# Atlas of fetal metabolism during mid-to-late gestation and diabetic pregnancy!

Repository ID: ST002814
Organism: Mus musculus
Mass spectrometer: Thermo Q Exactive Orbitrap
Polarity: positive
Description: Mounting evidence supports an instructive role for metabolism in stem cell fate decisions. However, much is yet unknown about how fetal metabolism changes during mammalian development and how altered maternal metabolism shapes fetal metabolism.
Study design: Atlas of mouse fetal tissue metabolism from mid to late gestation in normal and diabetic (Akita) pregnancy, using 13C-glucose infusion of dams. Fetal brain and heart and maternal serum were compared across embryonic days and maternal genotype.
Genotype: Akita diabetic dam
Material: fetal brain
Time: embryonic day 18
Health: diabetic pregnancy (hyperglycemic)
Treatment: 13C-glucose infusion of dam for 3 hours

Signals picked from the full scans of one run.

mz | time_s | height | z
144.138 | 833 | 4.5e3 | -
216.159 | 833 | 4.4e3 | -
239.148 | 833 | 4.3e3 | -
76.040 | 833 | 3.8e3 | -
274.175 | 836 | 6.4e3 | -
344.927 | 836 | 5.3e3 | -
422.865 | 836 | 4.2e3 | -
212.120 | 840 | 7.6e3 | -
104.099 | 840 | 7.5e3 | -
321.912 | 840 | 4.4e3 | -
212.178 | 843 | 5.8e4 | -
212.114 | 843 | 1.3e4 | -
342.201 | 847 | 8.7e3 | -
118.052 | 847 | 7.7e3 | -
100.039 | 847 | 5.3e3 | -
213.064 | 847 | 5.2e3 | -
118.082 | 847 | 4.5e3 | -
300.201 | 847 | 4.4e3 | -
164.128 | 847 | 4.2e3 | -
277.094 | 850 | 9.1e3 | -
202.917 | 850 | 4.9e3 | -
384.219 | 850 | 4.8e3 | -
388.195 | 850 | 3.7e3 | -
354.924 | 854 | 9.8e4 | -
359.879 | 854 | 3.6e4 | -
342.853 | 854 | 3.3e4 | -
364.835 | 854 | 2.9e4 | -
405.849 | 854 | 9.0e3 | -
416.871 | 854 | 6.0e3 | -
103.087 | 854 | 5.0e3 | -
468.856 | 854 | 5.0e3 | -
382.199 | 854 | 4.8e3 | -
112.076 | 854 | 4.8e3 | -
172.109 | 854 | 4.2e3 | -
337.898 | 857 | 1.4e5 | -
212.074 | 857 | 1.4e4 | -
400.894 | 857 | 1.2e4 | -
386.816 | 857 | 1.0e4 | -
274.930 | 857 | 6.0e3 | -
262.123 | 857 | 4.3e3 | -
171.088 | 865 | 6.9e3 | -
279.092 | 865 | 4.5e3 | -
142.051 | 868 | 4.7e3 | -
331.943 | 868 | 4.1e3 | -
212.057 | 872 | 4.9e4 | -
252.048 | 872 | 6.4e3 | -
251.054 | 872 | 5.5e3 | -
340.027 | 872 | 5.1e3 | -
242.906 | 872 | 5.1e3 | -
157.085 | 872 | 4.8e3 | -
128.082 | 872 | 4.1e3 | -
179.010 | 875 | 4.9e3 | -
142.122 | 879 | 5.6e3 | -
312.999 | 879 | 5.5e3 | -
356.004 | 879 | 4.8e3 | -
104.074 | 879 | 4.2e3 | -
271.226 | 879 | 4.2e3 | -
116.002 | 879 | 3.7e3 | -
274.056 | 882 | 1.7e4 | -
146.117 | 882 | 5.2e3 | -
434.890 | 886 | 2.4e4 | -
497.886 | 886 | 7.5e3 | -
321.912 | 886 | 4.4e3 | -
212.059 | 889 | 5.1e4 | -
417.864 | 889 | 8.5e3 | -
439.846 | 889 | 6.4e3 | -
104.067 | 889 | 3.7e3 | -
122.006 | 893 | 3.7e4 | -
268.189 | 893 | 4.2e3 | -
286.200 | 893 | 3.8e3 | -
203.052 | 896 | 9.5e3 | -
141.050 | 900 | 4.2e4 | -
140.021 | 900 | 5.8e3 | -
195.974 | 900 | 5.0e3 | -
216.159 | 900 | 4.4e3 | -
212.175 | 903 | 6.7e4 | -
121.973 | 903 | 4.4e3 | -
710.362 | 907 | 7.3e3 | -
123.007 | 910 | 5.3e3 | -
179.010 | 910 | 4.6e3 | -
300.201 | 910 | 4.5e3 | -
202.068 | 914 | 1.2e4 | -
212.117 | 914 | 1.2e4 | -
190.143 | 914 | 5.4e3 | -
362.896 | 914 | 4.8e3 | -
212.062 | 917 | 6.7e4 | 1
437.923 | 917 | 8.7e3 | -
162.112 | 917 | 6.6e3 | -
161.998 | 917 | 5.9e3 | -
128.082 | 917 | 4.7e3 | -
421.320 | 917 | 4.6e3 | -
353.206 | 917 | 4.3e3 | -
261.120 | 921 | 3.8e4 | -
122.970 | 921 | 4.9e3 | -
271.226 | 921 | 4.3e3 | -
299.257 | 921 | 3.8e3 | -
193.094 | 924 | 6.3e4 | -
212.013 | 924 | 5.7e4 | 1
545.997 | 924 | 8.9e3 | -
400.884 | 924 | 8.2e3 | -
